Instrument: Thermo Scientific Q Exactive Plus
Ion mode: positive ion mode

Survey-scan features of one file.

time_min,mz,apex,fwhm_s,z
7.95,415.2772,3.3e6,4,2
7.95,424.1898,2.1e6,3,1
7.95,403.7393,7.3e5,4,2
7.95,406.7642,6.5e5,4,2
7.95,767.4631,5.9e5,3,1
7.97,146.0601,2.4e6,6,1
7.97,393.2287,1.3e6,12,2
7.97,163.1329,6.4e5,15,1
7.98,382.2199,1.7e6,3,2
7.98,390.7332,8.5e5,3,2
7.98,440.2279,6.7e5,4,1
7.99,563.2935,8.4e5,4,2
7.99,652.4057,6.8e5,3,1
8.01,453.2854,9.4e5,9,2
8.03,798.4690,1.3e6,9,1
8.03,218.1302,5.4e5,4,-
8.05,364.2437,7.0e5,5,2
8.05,606.3329,6.7e5,10,1
8.07,343.1389,3.6e6,4,1
8.07,388.1966,3.6e6,4,1
8.07,391.2250,2.8e6,6,2
8.07,365.1208,2.1e6,4,1
8.07,237.0758,1.7e6,4,1
8.07,422.2671,1.6e6,6,2
8.10,828.5154,4.7e6,4,1
8.10,437.2904,3.6e6,4,2
8.10,425.7524,7.1e5,4,2
8.10,428.7773,5.9e5,4,2
8.11,415.2416,1.6e6,11,2
8.11,444.2439,6.6e5,4,1
8.11,856.5470,6.5e5,4,1
8.13,475.2983,9.9e5,10,-
8.14,636.3797,4.7e6,4,1
8.14,404.2329,1.8e6,3,2
8.14,412.7461,7.6e5,3,-
8.14,619.3532,7.5e5,4,1
8.14,406.7285,6.0e5,10,2
8.14,327.1803,5.4e5,4,-
8.15,321.1445,6.1e5,5,1
8.21,842.4948,7.6e5,10,1
8.22,386.2565,7.9e5,4,2
8.23,413.2379,3.1e6,6,2
8.23,444.2802,1.1e6,9,2
8.25,872.5418,2.9e6,4,1
8.25,459.3034,2.9e6,4,2
8.25,410.2173,1.3e6,4,1
8.25,222.1126,1.2e6,4,1
8.25,375.1801,1.2e6,3,1
8.25,305.1496,6.9e5,6,1
8.25,393.1906,6.4e5,4,1
8.26,447.7657,6.3e5,4,2
8.26,355.6647,5.9e5,6,2
8.27,337.1758,3.5e6,4,1
8.27,428.7415,6.3e5,10,-
8.27,650.3591,5.7e5,10,1
8.27,240.1431,5.7e5,3,-
8.29,437.2545,2.0e6,10,2
8.29,426.2462,1.4e6,3,2
8.29,497.3114,8.4e5,10,2
8.29,434.7594,6.4e5,3,-
8.33,680.4058,4.0e6,4,1
8.33,253.1508,2.0e6,4,2
8.33,349.2201,1.2e6,5,2
8.33,340.7069,9.9e5,4,2
8.33,318.1962,7.4e5,4,2
8.34,229.1436,7.1e5,4,-
8.37,466.2933,1.1e6,8,2
8.37,408.2695,9.8e5,4,2
8.37,886.5211,5.9e5,9,1
8.38,435.2510,3.4e6,6,2
8.38,432.2227,2.7e6,5,1
8.38,916.5676,1.9e6,4,1
8.39,387.1647,3.0e6,4,1
8.39,481.3165,2.6e6,4,2
8.39,409.1467,1.6e6,4,1
8.39,519.3243,8.1e5,10,2
8.39,237.0754,7.2e5,4,1
8.39,469.7782,6.7e5,4,2
8.39,488.2698,6.5e5,4,-
8.41,227.1278,1.1e6,6,1
8.41,225.1486,5.8e5,4,-
8.42,459.2676,2.1e6,10,2
8.43,448.2590,1.3e6,4,2
8.43,456.7722,6.3e5,4,-
8.45,694.3850,5.4e5,10,1
8.46,252.1431,1.4e6,4,2
8.46,450.7542,6.3e5,10,2
8.46,89.0597,5.5e5,9,-
8.47,176.0707,1.8e6,5,1
8.47,130.0651,6.2e5,5,-
8.47,484.3016,6.0e5,12,1
8.49,537.3893,5.2e5,4,1
8.50,724.4320,2.7e6,4,1
8.51,457.2641,3.0e6,6,2
8.51,362.7198,2.4e6,4,2
8.51,503.3297,2.3e6,4,2
8.51,960.5942,1.7e6,4,1
8.51,340.2092,1.3e6,4,2
8.51,488.3066,9.5e5,7,2
8.51,430.2827,8.9e5,5,2
